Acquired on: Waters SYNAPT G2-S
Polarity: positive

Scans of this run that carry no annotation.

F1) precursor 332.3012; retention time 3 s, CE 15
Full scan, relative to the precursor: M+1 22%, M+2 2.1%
58.060 / 10; 91.047 / 211; 92.049 / 17; 240.247 / 477; 241.251 / 85; 242.255 / 10; 332.302 / 999

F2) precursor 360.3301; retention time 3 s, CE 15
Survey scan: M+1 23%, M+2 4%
91.046 / 110; 92.048 / 15; 92.052 / 7; 100.104 / 6; 118.044 / 6; 134.082 / 5; 136.102 / 12; 154.144 / 5;
170.083 / 6; 174.871 / 10; 178.067 / 8; 180.088 / 10; 188.130 / 6; 207.090 / 6; 223.097 / 7; 237.851 / 13;
248.860 / 9; 253.083 / 7; 268.277 / 329; 269.281 / 112; 275.221 / 6; 285.116 / 5; 290.071 / 6; 295.954 / 8;
314.180 / 5; 317.030 / 6; 346.228 / 11; 347.732 / 9; 360.331 / 999

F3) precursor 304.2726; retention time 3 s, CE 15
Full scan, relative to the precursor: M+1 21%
58.060 / 15; 80.045 / 16; 83.995 / 15; 91.046 / 419; 91.050 / 106; 92.863 / 18; 93.036 / 12; 112.041 / 16;
128.052 / 13; 139.064 / 18; 153.014 / 10; 170.177 / 14; 178.931 / 10; 200.086 / 12; 201.069 / 13; 204.999 / 19;
212.218 / 609; 213.223 / 90; 214.220 / 12; 232.139 / 14; 234.113 / 15; 234.140 / 10; 247.113 / 12; 249.966 / 10;
250.945 / 21; 264.123 / 57; 266.977 / 33; 282.186 / 12; 286.204 / 9; 289.099 / 28; 304.271 / 999

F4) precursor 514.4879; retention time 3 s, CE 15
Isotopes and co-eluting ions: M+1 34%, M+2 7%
91.048 / 24; 94.059 / 12; 114.117 / 9; 122.050 / 13; 204.063 / 13; 213.223 / 24; 226.232 / 41; 236.175 / 12;
236.850 / 10; 238.056 / 8; 240.247 / 189; 241.247 / 20; 241.253 / 41; 251.047 / 9; 282.728 / 8; 283.017 / 9;
310.937 / 10; 332.103 / 10; 347.121 / 12; 367.063 / 12; 399.051 / 13; 401.703 / 9; 416.728 / 10; 421.117 / 14;
422.433 / 400; 423.438 / 187; 424.099 / 10; 424.435 / 38; 425.171 / 21; 428.400 / 10; 442.441 / 10; 465.105 / 8;
476.063 / 12; 485.966 / 18; 497.593 / 15; 514.489 / 999

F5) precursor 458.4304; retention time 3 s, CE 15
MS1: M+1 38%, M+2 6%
91.050 / 11; 114.880 / 15; 116.921 / 10; 118.060 / 10; 123.069 / 8; 166.072 / 23; 189.009 / 16; 198.201 / 36;
199.212 / 17; 203.023 / 36; 212.218 / 193; 213.220 / 32; 246.746 / 14; 281.027 / 26; 314.116 / 10; 327.046 / 10;
340.989 / 8; 343.978 / 10; 347.125 / 19; 366.369 / 153; 366.379 / 380; 367.185 / 42; 367.247 / 13; 367.381 / 193;
368.393 / 9; 369.125 / 14; 369.845 / 12; 383.943 / 16; 401.172 / 23; 403.490 / 8; 405.297 / 21; 428.076 / 9;
443.355 / 14; 444.880 / 11; 453.962 / 8; 458.429 / 999

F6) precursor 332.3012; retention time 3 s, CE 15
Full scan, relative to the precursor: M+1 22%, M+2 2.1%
58.060 / 11; 65.033 / 8; 91.047 / 197; 92.050 / 17; 240.247 / 470; 241.250 / 87; 242.255 / 7; 332.301 / 999

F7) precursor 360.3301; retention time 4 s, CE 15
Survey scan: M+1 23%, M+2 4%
58.058 / 12; 91.046 / 111; 92.049 / 8; 93.051 / 7; 119.075 / 8; 121.057 / 6; 268.277 / 446; 268.961 / 6;
269.278 / 80; 270.281 / 6; 271.286 / 7; 274.880 / 6; 290.254 / 11; 333.814 / 6; 360.330 / 999

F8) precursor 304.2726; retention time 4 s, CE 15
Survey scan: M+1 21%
58.060 / 23; 66.036 / 21; 91.046 / 382; 137.045 / 18; 138.102 / 14; 149.095 / 50; 152.055 / 13; 162.951 / 26;
164.041 / 39; 184.816 / 12; 197.965 / 13; 203.065 / 18; 204.969 / 42; 205.116 / 28; 212.218 / 722; 213.214 / 30;
213.223 / 161; 214.025 / 17; 218.105 / 39; 218.122 / 11; 222.921 / 36; 254.020 / 40; 265.092 / 16; 289.245 / 32;
291.105 / 48; 304.272 / 999

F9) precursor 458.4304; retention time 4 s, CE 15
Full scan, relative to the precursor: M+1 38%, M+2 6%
91.046 / 9; 95.041 / 9; 100.066 / 27; 112.075 / 12; 124.076 / 12; 147.057 / 12; 175.069 / 16; 200.126 / 20;
202.034 / 9; 202.088 / 16; 212.218 / 257; 213.220 / 74; 286.202 / 17; 288.166 / 14; 290.992 / 15; 293.110 / 24;
321.710 / 34; 362.223 / 9; 365.025 / 12; 366.377 / 644; 367.380 / 230; 367.775 / 16; 368.387 / 45; 384.943 / 18;
386.750 / 18; 414.294 / 24; 424.198 / 11; 439.283 / 21; 458.431 / 999

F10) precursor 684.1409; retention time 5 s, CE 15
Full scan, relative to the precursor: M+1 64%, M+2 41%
73.041 / 179; 147.050 / 120; 147.054 / 126; 149.029 / 61; 207.013 / 390; 208.020 / 54; 221.066 / 443; 222.067 / 61;
266.971 / 67; 266.979 / 275; 267.973 / 90; 281.026 / 212; 282.025 / 138; 295.081 / 48; 324.954 / 131; 325.957 / 134;
327.959 / 47; 340.987 / 999; 341.984 / 421; 342.985 / 248; 355.039 / 234; 356.040 / 214; 357.037 / 53; 369.137 / 72;
400.951 / 161; 401.944 / 58; 429.053 / 675; 430.047 / 278; 430.056 / 75; 431.045 / 78; 432.052 / 67; 495.195 / 62;
612.872 / 65; 620.190 / 61; 684.135 / 266; 684.151 / 189

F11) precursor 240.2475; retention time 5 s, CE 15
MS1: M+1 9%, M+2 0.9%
95.075 / 176; 108.036 / 176; 140.958 / 169; 158.967 / 140; 178.067 / 289; 200.088 / 296; 211.812 / 120; 211.932 / 113;
221.147 / 106; 240.247 / 999

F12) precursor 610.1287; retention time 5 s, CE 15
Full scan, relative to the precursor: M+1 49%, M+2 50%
73.041 / 66; 147.049 / 62; 193.936 / 60; 207.017 / 70; 221.059 / 49; 221.064 / 247; 223.774 / 48; 250.945 / 91;
258.950 / 33; 264.996 / 120; 266.976 / 569; 267.967 / 42; 267.976 / 173; 268.970 / 72; 281.028 / 435; 282.026 / 125;
283.017 / 62; 283.027 / 47; 284.029 / 51; 292.894 / 70; 300.040 / 46; 327.930 / 34; 355.038 / 999; 356.038 / 427;
356.166 / 54; 357.036 / 221; 358.039 / 122; 384.914 / 35; 400.948 / 188; 401.951 / 113; 402.731 / 52; 414.999 / 67;
491.015 / 106; 512.771 / 35; 576.607 / 57; 610.123 / 71

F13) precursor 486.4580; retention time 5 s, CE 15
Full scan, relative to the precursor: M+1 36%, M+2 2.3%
73.041 / 20; 92.049 / 20; 127.084 / 21; 149.036 / 34; 160.029 / 26; 181.944 / 18; 198.202 / 17; 212.217 / 26;
212.222 / 28; 213.096 / 16; 213.220 / 28; 226.050 / 16; 226.229 / 49; 226.238 / 34; 240.244 / 14; 241.241 / 16;
275.712 / 23; 314.094 / 15; 322.208 / 47; 345.384 / 19; 351.127 / 31; 352.431 / 22; 365.110 / 26; 383.906 / 22;
384.915 / 25; 394.407 / 580; 395.410 / 148; 396.406 / 36; 397.418 / 16; 401.141 / 14; 428.358 / 15; 457.294 / 16;
459.523 / 26; 461.100 / 41; 481.318 / 29; 486.458 / 999

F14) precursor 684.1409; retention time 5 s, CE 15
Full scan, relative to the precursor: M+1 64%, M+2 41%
73.041 / 191; 137.123 / 35; 147.052 / 169; 149.032 / 45; 150.032 / 31; 207.015 / 260; 208.016 / 85; 209.009 / 39;
221.065 / 252; 222.066 / 136; 223.063 / 49; 266.975 / 226; 267.974 / 104; 268.979 / 37; 281.027 / 196; 282.028 / 137;
295.073 / 34; 295.080 / 61; 324.959 / 66; 326.936 / 50; 340.988 / 999; 341.988 / 184; 342.984 / 165; 342.993 / 48;
343.989 / 42; 355.037 / 296; 356.042 / 100; 400.949 / 165; 402.946 / 45; 429.050 / 429; 430.044 / 37; 430.059 / 127;
431.046 / 73; 431.058 / 44; 542.466 / 43; 684.142 / 292

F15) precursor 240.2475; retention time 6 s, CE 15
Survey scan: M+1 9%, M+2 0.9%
107.052 / 120; 150.077 / 88; 172.085 / 198; 207.985 / 73; 211.890 / 78; 240.245 / 999

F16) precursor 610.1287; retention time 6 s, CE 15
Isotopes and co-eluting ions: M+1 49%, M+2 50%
73.041 / 256; 74.040 / 74; 114.882 / 108; 147.052 / 149; 147.057 / 71; 148.055 / 72; 207.011 / 121; 207.017 / 60;
221.064 / 684; 222.058 / 67; 222.065 / 154; 223.062 / 90; 250.948 / 66; 266.975 / 570; 267.973 / 247; 268.966 / 74;
268.977 / 110; 281.025 / 738; 282.025 / 319; 282.039 / 64; 283.023 / 71; 326.941 / 72; 327.939 / 60; 340.986 / 99;
355.038 / 999; 356.036 / 502; 357.037 / 308; 358.032 / 110; 400.952 / 295; 402.946 / 55; 489.013 / 80; 500.235 / 53;
536.083 / 55; 540.092 / 53; 580.074 / 108; 610.122 / 135

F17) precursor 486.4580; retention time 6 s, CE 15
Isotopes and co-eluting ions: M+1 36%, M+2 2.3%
62.909 / 967; 62.941 / 37; 79.047 / 33; 99.862 / 31; 147.051 / 18; 212.208 / 23; 212.217 / 39; 212.222 / 38;
213.221 / 38; 226.233 / 84; 240.248 / 175; 241.242 / 20; 241.250 / 39; 242.249 / 35; 252.780 / 38; 303.205 / 20;
308.282 / 23; 359.179 / 22; 362.756 / 20; 365.110 / 32; 370.196 / 22; 384.919 / 40; 394.404 / 719; 394.740 / 33;
395.405 / 250; 396.414 / 25; 400.950 / 20; 401.924 / 35; 410.067 / 18; 428.241 / 34; 431.071 / 24; 436.439 / 28;
450.276 / 24; 455.173 / 32; 475.157 / 20; 486.462 / 999

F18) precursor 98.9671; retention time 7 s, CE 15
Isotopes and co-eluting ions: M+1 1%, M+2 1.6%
57.895 / 526; 65.892 / 595; 69.069 / 999; 70.065 / 368; 71.076 / 496; 73.081 / 473; 73.904 / 500; 89.016 / 547;
90.917 / 710

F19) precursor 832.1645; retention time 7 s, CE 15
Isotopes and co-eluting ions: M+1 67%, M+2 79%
73.040 / 117; 147.051 / 103; 207.013 / 219; 208.010 / 41; 209.009 / 56; 221.064 / 391; 222.064 / 94; 266.971 / 84;
266.979 / 83; 267.975 / 59; 268.973 / 52; 281.025 / 573; 282.019 / 54; 282.024 / 163; 297.764 / 38; 326.937 / 103;
340.988 / 290; 341.981 / 50; 342.991 / 101; 355.037 / 999; 356.037 / 286; 357.036 / 165; 400.950 / 74; 414.993 / 57;
416.000 / 65; 429.044 / 98; 429.059 / 87; 430.053 / 81; 474.959 / 42; 479.389 / 45; 503.061 / 79; 577.071 / 75;
643.679 / 42; 710.810 / 65; 774.868 / 39; 832.167 / 196

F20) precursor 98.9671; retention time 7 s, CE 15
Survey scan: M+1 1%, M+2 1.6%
58.619 / 999; 62.978 / 739; 94.350 / 531

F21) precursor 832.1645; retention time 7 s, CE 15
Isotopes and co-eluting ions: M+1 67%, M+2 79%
73.041 / 172; 147.056 / 202; 207.013 / 194; 208.015 / 42; 221.065 / 658; 222.066 / 82; 223.039 / 55; 249.963 / 76;
266.976 / 293; 268.981 / 43; 281.026 / 606; 282.022 / 132; 282.028 / 113; 283.024 / 112; 295.085 / 52; 326.936 / 155;
327.938 / 58; 340.985 / 332; 340.995 / 62; 341.989 / 152; 342.986 / 47; 355.039 / 999; 356.037 / 315; 357.036 / 134;
357.045 / 65; 400.944 / 89; 401.949 / 84; 415.999 / 56; 429.050 / 53; 430.047 / 52; 490.006 / 43; 504.063 / 94;
654.464 / 51; 659.293 / 45; 701.917 / 44; 832.170 / 445

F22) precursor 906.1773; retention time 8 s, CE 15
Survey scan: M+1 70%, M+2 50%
147.052 / 84; 149.031 / 102; 194.963 / 109; 207.014 / 309; 221.065 / 657; 222.065 / 141; 223.061 / 153; 225.025 / 122;
264.993 / 62; 266.970 / 103; 266.977 / 141; 267.975 / 90; 281.026 / 348; 281.032 / 145; 282.021 / 82; 282.028 / 117;
283.028 / 64; 293.910 / 63; 299.032 / 86; 326.941 / 79; 340.989 / 913; 341.987 / 220; 355.039 / 999; 356.043 / 158;
357.033 / 198; 402.943 / 80; 425.129 / 86; 429.050 / 533; 430.047 / 193; 431.048 / 148; 499.608 / 92; 503.063 / 70;
524.049 / 93; 832.166 / 73; 833.161 / 72; 906.171 / 345

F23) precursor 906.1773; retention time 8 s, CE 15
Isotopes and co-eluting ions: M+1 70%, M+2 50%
73.040 / 62; 147.052 / 321; 149.036 / 89; 207.012 / 70; 207.017 / 165; 208.019 / 60; 221.064 / 659; 222.067 / 110;
266.974 / 150; 266.980 / 119; 267.972 / 60; 281.026 / 999; 282.024 / 89; 283.241 / 77; 326.938 / 93; 340.989 / 759;
341.982 / 150; 341.992 / 89; 342.986 / 116; 343.988 / 108; 355.036 / 771; 356.035 / 132; 356.044 / 141; 357.036 / 173;
357.043 / 90; 382.435 / 65; 401.946 / 79; 429.051 / 957; 430.051 / 129; 431.049 / 260; 431.057 / 117; 637.221 / 64;
681.655 / 60; 749.995 / 80; 876.574 / 56; 906.173 / 624

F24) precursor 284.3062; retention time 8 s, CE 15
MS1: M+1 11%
63.883 / 112; 63.986 / 37; 69.908 / 34; 96.092 / 36; 98.127 / 44; 106.865 / 32; 112.850 / 32; 112.886 / 154;
115.936 / 34; 118.845 / 70; 120.127 / 34; 128.049 / 61; 131.077 / 53; 132.042 / 50; 142.068 / 32; 144.976 / 53;
149.084 / 42; 150.156 / 65; 150.815 / 95; 160.935 / 44; 178.984 / 63; 207.977 / 61; 236.232 / 34; 240.243 / 67;
240.926 / 32; 250.939 / 63; 253.980 / 51; 255.078 / 36; 257.065 / 82; 261.755 / 30; 262.879 / 32; 267.128 / 34;
271.295 / 40; 282.349 / 32; 284.307 / 999

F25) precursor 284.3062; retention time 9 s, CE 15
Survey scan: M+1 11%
116.919 / 53; 143.071 / 53; 161.109 / 50; 165.056 / 64; 180.084 / 39; 204.962 / 56; 213.013 / 50; 222.913 / 58;
224.012 / 95; 230.053 / 156; 248.876 / 142; 250.104 / 56; 266.974 / 53; 270.079 / 145; 271.114 / 145; 281.170 / 64;
284.306 / 999

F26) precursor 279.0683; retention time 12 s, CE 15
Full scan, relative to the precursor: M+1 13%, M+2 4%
60.969 / 99; 86.034 / 45; 86.045 / 77; 88.995 / 125; 94.994 / 37; 99.898 / 37; 111.074 / 57; 118.973 / 49;
122.990 / 66; 123.108 / 62; 133.080 / 62; 140.957 / 66; 159.825 / 47; 163.850 / 67; 178.104 / 34; 183.094 / 109;
190.011 / 195; 191.165 / 37; 192.960 / 37; 201.029 / 999; 202.034 / 69; 203.940 / 49; 206.094 / 50; 229.763 / 37;
235.842 / 74; 242.221 / 111; 248.824 / 52; 248.961 / 54; 253.782 / 66; 260.916 / 57; 262.763 / 39; 267.086 / 130;
268.884 / 44; 274.098 / 64; 275.911 / 45; 279.069 / 310

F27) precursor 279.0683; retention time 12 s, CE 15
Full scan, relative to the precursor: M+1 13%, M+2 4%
91.049 / 41; 94.994 / 71; 109.090 / 46; 122.989 / 53; 123.977 / 74; 128.049 / 61; 129.058 / 74; 147.023 / 71;
148.073 / 74; 153.058 / 140; 171.016 / 84; 171.024 / 74; 173.035 / 41; 189.806 / 61; 189.980 / 38; 201.026 / 999;
202.028 / 46; 203.040 / 64; 214.966 / 71; 219.048 / 84; 219.164 / 84; 235.088 / 41; 240.082 / 99; 241.048 / 36;
243.010 / 38; 248.963 / 43; 250.965 / 54; 263.189 / 127; 279.069 / 760

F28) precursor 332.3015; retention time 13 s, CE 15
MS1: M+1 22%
58.060 / 7; 91.046 / 242; 92.050 / 23; 218.939 / 6; 240.247 / 542; 241.250 / 112; 332.301 / 999

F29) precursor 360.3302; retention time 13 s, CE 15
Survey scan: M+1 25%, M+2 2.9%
61.917 / 5; 79.048 / 6; 81.038 / 9; 91.046 / 159; 92.050 / 22; 150.078 / 6; 208.061 / 7; 213.096 / 7;
262.197 / 19; 268.275 / 468; 268.870 / 11; 269.278 / 89; 269.878 / 5; 270.284 / 24; 285.074 / 7; 306.755 / 11;
336.190 / 7; 353.938 / 8; 354.293 / 8; 358.072 / 7; 360.331 / 999

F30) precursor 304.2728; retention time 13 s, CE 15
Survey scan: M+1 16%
58.061 / 56; 65.029 / 28; 91.047 / 491; 92.051 / 71; 108.063 / 18; 138.117 / 22; 156.080 / 15; 161.082 / 15;
167.028 / 25; 179.945 / 13; 179.989 / 43; 202.980 / 16; 203.072 / 11; 212.218 / 490; 213.222 / 72; 213.229 / 26;
215.921 / 15; 220.176 / 15; 224.992 / 24; 246.163 / 26; 248.969 / 26; 250.944 / 29; 252.147 / 11; 255.309 / 26;
263.113 / 15; 266.988 / 15; 304.273 / 999
